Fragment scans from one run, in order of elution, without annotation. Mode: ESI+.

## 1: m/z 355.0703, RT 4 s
91.057	999
355.069	800
285.009	790
303.019	494
268.977	314
286.988	220
191.945	83
146.192	57
80.026	53
147.969	53
84.960	52
254.017	51

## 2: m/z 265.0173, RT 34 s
80.947	999
82.944	546
90.976	68
138.906	57

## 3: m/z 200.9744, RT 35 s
82.944	999
80.947	643

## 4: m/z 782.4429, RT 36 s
256.820	999
254.823	611
258.817	401
314.779	354
372.737	333
198.862	288
374.734	226
196.865	219
80.947	208
316.775	182
312.782	112
432.692	106
430.695	103
370.740	93

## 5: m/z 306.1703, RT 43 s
185.136	999
289.118	871
164.920	578
289.082	213
263.102	207
245.128	199
261.124	178
279.099	171
263.139	168
115.038	141
261.090	135
247.132	128
67.983	92
214.169	85

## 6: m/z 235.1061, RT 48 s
235.105	999
151.038	384
111.053	142
131.974	52
217.122	31
217.159	28
179.107	26
175.075	24
175.112	24
113.964	24
189.091	23
161.096	22
179.071	18
133.101	18

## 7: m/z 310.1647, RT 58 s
293.112	999
275.102	136
265.117	50
293.081	45
249.123	39
247.108	31
267.132	27
231.114	27
251.099	23
294.095	23
265.081	21

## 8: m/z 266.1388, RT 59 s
266.138	999
248.090	36
248.126	15
222.112	12
207.077	9
220.098	8
178.087	7
194.118	7
248.056	6
249.124	6
192.103	6
206.082	5
238.072	5
208.096	5

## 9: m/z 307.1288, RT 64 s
307.130	999
263.175	188
289.119	71
289.083	36
245.164	26
263.140	17
162.091	17
185.136	16
261.124	13
261.089	13
290.103	10
279.100	10
180.102	10
227.155	9

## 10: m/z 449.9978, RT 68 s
265.040	999
221.050	590
59.060	200
450.001	173
432.136	117
264.031	69
193.056	53
188.071	52
432.094	49
220.043	48
404.145	41
404.101	34
406.157	34
348.951	33

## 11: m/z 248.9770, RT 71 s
122.072	999
248.977	185
231.113	33
187.123	24

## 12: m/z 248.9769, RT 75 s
122.072	999
248.976	212
231.112	52
187.122	48

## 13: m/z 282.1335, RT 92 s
282.134	999
236.127	220
224.091	86
264.122	47
151.075	44
240.122	39
264.084	37
191.106	34
178.086	33
194.117	28
149.096	25
236.095	24
222.112	18
218.117	12

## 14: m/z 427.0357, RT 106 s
269.112	999
427.035	841
271.128	404
299.123	138
285.107	63
241.118	55
213.086	52
244.081	52
283.129	50
300.130	50
257.076	41
212.055	40
253.118	36
239.102	32

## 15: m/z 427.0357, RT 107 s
427.035	999
269.113	715
271.128	271
299.123	106
300.131	58
285.107	48
244.081	39
409.120	38
241.118	35
283.129	32
257.076	28
253.118	27
213.088	27
391.110	26

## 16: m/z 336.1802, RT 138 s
319.127	999
319.090	272
291.132	260
293.148	203
319.163	186
320.111	175
336.178	163
291.095	161
277.116	158
275.140	135
301.116	133
273.119	98
305.114	95
309.107	88

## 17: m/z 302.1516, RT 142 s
302.151	999
284.115	6
242.138	6
256.099	5
284.094	5

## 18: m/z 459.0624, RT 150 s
198.961	999
261.107	994
260.100	466
201.086	412
72.057	130
331.148	103
231.097	97
229.081	76
427.034	72
387.003	47
213.086	45
275.124	41
269.112	35
441.130	23

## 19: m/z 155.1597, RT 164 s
155.159	999
121.098	726
92.060	286
91.054	170
93.066	15

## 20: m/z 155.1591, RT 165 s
155.159	999
121.098	746
92.060	282
91.054	167

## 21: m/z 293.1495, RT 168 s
293.151	999
275.140	246
275.104	55
261.122	32
247.113	20
276.122	18
243.112	17
248.127	14
231.114	12
265.122	11
276.085	10
249.124	9
248.090	9
265.155	9

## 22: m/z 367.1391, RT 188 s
349.136	999
349.176	366
321.142	305
331.124	254
335.122	242
349.101	228
307.127	218
303.122	183
350.124	153
322.128	142
321.103	141
305.148	139
285.112	137
332.112	128

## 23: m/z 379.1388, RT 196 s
379.142	999
361.135	409
333.140	182
361.174	170
315.125	98
343.121	85
319.128	77
361.093	68
334.198	61
346.952	57
273.108	56
347.121	55
362.123	53
301.110	49

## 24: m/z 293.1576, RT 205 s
293.156	999
171.120	876
172.124	63
275.146	53
105.033	34
153.110	19

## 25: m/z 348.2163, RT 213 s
348.215	999
330.135	35
302.139	19
215.127	15
330.171	14
330.206	9
330.098	9
320.152	8
302.104	7
149.059	7
167.069	7
288.126	6
312.124	5
331.126	5

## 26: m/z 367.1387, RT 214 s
349.135	999
303.120	377
321.139	365
349.175	361
335.121	283
331.121	256
285.111	199
307.131	166
259.131	145
349.218	141
322.127	140
243.102	131
257.116	127
261.111	126

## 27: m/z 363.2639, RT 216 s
363.263	999
363.203	104

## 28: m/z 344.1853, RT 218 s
344.185	999
148.112	227
284.994	106
158.072	77
204.078	51
159.080	35
149.115	18
238.988	18
200.973	18
160.088	17
285.997	15
87.044	11
216.968	11
205.082	8

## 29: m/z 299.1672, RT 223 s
141.073	999
299.169	874
123.117	523
173.132	196
211.151	162
253.123	113
81.070	98
107.085	96
267.112	95
187.147	93
93.070	82
159.047	79
271.128	73
281.156	72

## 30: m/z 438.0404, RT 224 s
266.138	999
311.136	816
252.122	685
238.107	528
296.113	359
438.045	314
420.162	224
192.102	213
419.132	210
419.180	186
420.198	183
222.129	177
310.128	173
374.160	171

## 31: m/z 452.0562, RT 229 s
280.154	999
225.099	128
324.144	104
266.138	89
252.122	87
325.152	85
452.054	70
238.107	59
166.086	49
206.118	42
433.148	41
222.150	40

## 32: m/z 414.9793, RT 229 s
397.134	999
397.174	788

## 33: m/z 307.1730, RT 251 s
185.136	999
307.173	711
186.139	81

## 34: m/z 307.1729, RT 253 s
185.136	999
307.173	754
186.139	82

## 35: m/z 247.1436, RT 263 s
247.146	999
202.122	966
230.117	458
212.107	104
147.055	97
218.105	56
229.137	48
229.097	46
174.091	45
204.138	44
201.126	42
187.111	37
188.107	34
174.127	32

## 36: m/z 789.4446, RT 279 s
789.442	999
789.565	35
789.623	33

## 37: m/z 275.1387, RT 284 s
275.140	999
136.075	284
152.070	144
247.145	70
258.112	56
229.121	47
257.126	32
108.080	28
215.105	22
230.117	19
93.069	18
187.111	18
201.127	17
110.060	17

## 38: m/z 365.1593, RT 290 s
365.156	999
347.147	236
301.142	165
319.153	154
329.137	146
283.131	84
305.138	79
273.148	74
287.127	70
255.137	69
259.131	69
329.172	63
303.160	50
347.186	50

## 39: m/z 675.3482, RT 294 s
675.347	999
176.107	263
601.346	231
602.350	93
177.110	35
206.117	31
234.112	26
603.352	15
216.102	8
293.149	7

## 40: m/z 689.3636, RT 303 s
689.362	999
190.122	287
248.127	243
615.361	196
220.133	120
616.365	83
249.131	42
191.126	39
307.164	28
221.136	18
617.369	13
533.287	9
230.116	7

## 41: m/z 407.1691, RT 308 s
407.165	999
389.158	60
347.230	32
389.207	28

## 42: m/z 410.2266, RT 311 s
392.216	999
410.226	484
354.242	46

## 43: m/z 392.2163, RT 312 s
392.216	999
354.242	28
355.245	16
143.118	13
159.116	5

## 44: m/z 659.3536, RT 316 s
659.352	999
176.107	230
585.352	209
586.355	72
234.112	34
206.117	31
177.111	28
216.102	5

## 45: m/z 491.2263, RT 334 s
474.215	999
370.213	443
456.205	270
142.086	156
352.203	112
420.230	49
491.220	35
438.193	32
124.075	28
105.010	25
402.218	24
127.123	21

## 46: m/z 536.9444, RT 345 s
334.995	999
171.047	642
151.057	520
208.091	198
190.081	145
351.027	141
186.071	127
335.999	108
129.036	94
367.022	89
112.034	87
127.057	79
207.083	76
316.985	71

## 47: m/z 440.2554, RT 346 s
408.229	999
409.232	313
422.145	139
423.146	54
236.164	20

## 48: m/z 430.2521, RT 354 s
430.252	999
392.278	47
393.281	30
252.159	13
290.132	10
394.285	6

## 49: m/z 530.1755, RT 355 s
316.226	999
218.189	659
330.241	244
276.195	183
388.246	82
360.215	67
361.223	66
304.226	61
530.180	58
374.231	53
302.210	52
358.274	51
358.237	45
216.174	43

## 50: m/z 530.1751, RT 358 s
316.226	999
218.189	676
530.171	269
330.242	246
276.195	185
388.247	90
182.153	76
374.231	73
361.223	69
304.227	69
302.209	66
512.233	65
512.320	62
402.261	60

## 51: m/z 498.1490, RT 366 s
271.229	999
272.232	180
303.218	124
229.182	100
329.197	94
498.145	82
371.244	76
270.221	50
218.189	47
342.205	34
242.191	26
304.221	23
328.189	23
228.173	22

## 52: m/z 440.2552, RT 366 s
408.228	999
92.926	395
432.000	372
140.059	367
116.865	357
256.324	354
63.944	335
76.004	326
82.055	317
59.018	289
69.969	279

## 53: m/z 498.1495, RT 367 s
271.229	999
272.233	193
229.182	104
303.218	102
329.197	77
371.244	63
270.221	43
218.190	43
498.148	36
342.206	31
328.190	23
242.190	23
228.174	21

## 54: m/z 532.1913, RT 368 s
404.278	999
222.148	289
532.186	279
250.180	104
320.257	103
360.253	101
140.070	100
181.122	97
276.195	59
159.117	47
194.117	46
119.085	46
318.241	45
147.116	42

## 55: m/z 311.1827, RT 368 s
311.181	999
203.154	297
202.146	59
283.168	19
293.156	18
265.161	17
251.146	14
283.132	13
247.132	12
293.116	12
251.125	12
252.138	11
269.152	10
265.121	10

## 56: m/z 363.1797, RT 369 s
363.176	999
345.168	185
317.173	128
299.163	114
327.157	76
257.153	59
285.148	57
303.159	53
281.153	51
317.137	46
271.168	45
301.177	39
331.153	39
217.121	39

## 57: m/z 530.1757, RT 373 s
316.226	999
218.190	706
330.242	257
276.195	200
388.248	83
374.231	77
361.224	76
358.272	67
360.216	67
304.226	67
216.174	61
358.234	52
302.211	48
240.158	44

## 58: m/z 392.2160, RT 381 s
392.216	999
355.245	17
354.242	15

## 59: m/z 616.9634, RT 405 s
372.857	999
200.091	630
245.953	168
389.884	163
86.096	138
132.029	56
144.029	47
218.102	46
172.096	46
457.946	46
150.039	44
156.101	43
69.069	26

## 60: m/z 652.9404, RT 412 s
372.857	999
236.068	938
168.005	293
389.883	181
149.996	85
245.954	73
86.096	68
383.005	47
180.006	47
643.545	36
491.359	36
158.997	35
218.059	33
308.292	33

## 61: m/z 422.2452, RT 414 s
390.218	999
391.222	385
422.245	200
354.242	42
392.215	24

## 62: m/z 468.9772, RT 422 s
468.976	999
174.067	117
169.013	55
175.075	51
186.015	18
342.072	12
326.950	10
300.971	10
193.158	9
306.242	7
176.078	6
324.061	6
327.049	5
156.101	5

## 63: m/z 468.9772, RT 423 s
468.976	999
174.067	118
169.013	53
175.075	48
186.015	19
326.950	11
300.971	11
342.072	11
176.078	5
324.061	5

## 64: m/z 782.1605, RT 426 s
526.336	999
508.325	489
236.149	170
654.247	66
490.315	58
144.102	30
510.336	24
184.073	23

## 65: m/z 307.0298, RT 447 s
222.972	999
85.064	201
307.028	200
248.987	92

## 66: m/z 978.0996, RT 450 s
594.361	999
576.350	695
236.149	123
558.339	101
722.269	92
144.102	49
344.205	43
374.216	40
160.096	32
290.159	30
578.366	30
331.196	30
218.139	25
704.262	22

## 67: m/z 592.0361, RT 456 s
372.148	999
374.145	414
592.034	410
258.125	257
454.071	80
354.137	66
574.025	64
96.080	49
429.991	48
260.121	45
240.115	37
411.981	34
336.128	32
110.096	31

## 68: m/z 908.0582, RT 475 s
524.320	999
506.310	336
236.149	130
652.232	101
526.333	55
144.102	35
466.276	29
162.113	28
734.338	21
454.277	20

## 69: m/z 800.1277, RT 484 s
508.325	999
510.341	242
490.315	223
438.283	106
506.309	93
492.330	82
636.239	70
236.149	67
544.299	47
672.205	29
290.160	27

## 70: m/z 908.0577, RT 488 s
524.320	999
236.149	523
506.309	290
652.231	70
526.335	45
290.159	40
144.101	37
362.216	29
454.280	23
184.073	22

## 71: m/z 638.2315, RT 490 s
184.073	999
104.107	333
510.359	322
492.306	52
86.096	34
258.110	21

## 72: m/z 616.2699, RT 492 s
488.357	999
470.346	273
236.149	124
616.262	30

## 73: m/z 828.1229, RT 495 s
536.320	999
538.336	372
537.323	148
346.185	88
386.216	82
539.339	53
572.295	49
466.278	48
664.231	38
700.209	28
478.277	22
347.191	22

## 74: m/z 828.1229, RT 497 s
536.320	999
538.336	356
466.279	114
346.185	88
572.303	83
537.324	67
386.217	47
664.233	42
373.208	37
700.207	24
539.340	22

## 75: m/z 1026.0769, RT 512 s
606.362	999
608.378	468
536.321	110
190.107	60
642.338	57
734.275	57
770.253	53
440.263	52
374.216	50
360.201	49
404.227	46
320.170	45
132.102	40
402.211	38

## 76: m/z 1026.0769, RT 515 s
606.361	999
608.377	427
536.318	101
642.339	90
400.232	77
190.106	59
320.169	56
770.239	50
132.102	46
360.202	46
440.264	44
734.267	38
374.219	33
736.285	32

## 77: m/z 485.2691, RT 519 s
285.242	999
286.245	361
139.015	260
213.052	96
405.239	46
201.034	45
177.031	31
211.205	21
195.041	20

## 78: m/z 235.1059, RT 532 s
235.106	999
151.039	554
111.053	220
152.042	23

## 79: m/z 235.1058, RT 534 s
235.106	999
151.039	470
111.053	176
152.042	12

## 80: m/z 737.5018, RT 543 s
737.500	999

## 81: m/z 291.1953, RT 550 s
263.163	999
249.184	635
291.192	579
207.101	32
273.184	24

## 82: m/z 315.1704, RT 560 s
315.170	999
170.085	636
154.108	345
283.114	36
297.334	36
186.164	35
114.961	30
153.102	29
181.086	21
251.058	17
115.967	13

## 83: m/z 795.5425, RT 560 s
795.541	999
795.723	32
795.669	29

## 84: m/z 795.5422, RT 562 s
795.541	999
184.073	6
209.148	5

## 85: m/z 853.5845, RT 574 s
853.582	999
853.786	34
853.723	33

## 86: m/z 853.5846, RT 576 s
853.582	999
274.049	6

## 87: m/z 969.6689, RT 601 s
969.665	999
580.951	12
336.374	11
91.100	11
184.073	11
190.130	10
183.143	10
745.686	10
758.723	10
411.431	10
903.769	9
671.856	9
961.743	9
484.450	9

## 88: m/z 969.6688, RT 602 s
969.667	999
462.066	12
645.946	11
371.719	11
143.873	11
537.340	11
141.854	11
255.293	10
317.810	10
379.413	10
837.116	9
78.940	9
884.231	9
265.319	9

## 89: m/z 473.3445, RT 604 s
473.341	999
455.273	6

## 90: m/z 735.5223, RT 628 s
735.520	999
498.373	7

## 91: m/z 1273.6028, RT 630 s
581.241	999
525.179	503
337.022	230
393.083	227
469.112	109
637.294	91
138.872	37
224.208	37
226.953	37
239.046	36
970.783	36
130.881	36
953.108	35
147.115	35

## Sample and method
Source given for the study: environmental samples
MS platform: LTQ Orbitrap Elite
Preparation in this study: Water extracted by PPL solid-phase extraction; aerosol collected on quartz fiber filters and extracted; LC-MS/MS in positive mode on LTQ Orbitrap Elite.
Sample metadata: setting: pier ocean water; method: LC-MS/MS positive mode, LTQ Orbitrap Elite; latitude and longitude as deposited: 32.87 N, 117.26 W; material: seawater or river water; extract: PPL solid-phase extraction
Study: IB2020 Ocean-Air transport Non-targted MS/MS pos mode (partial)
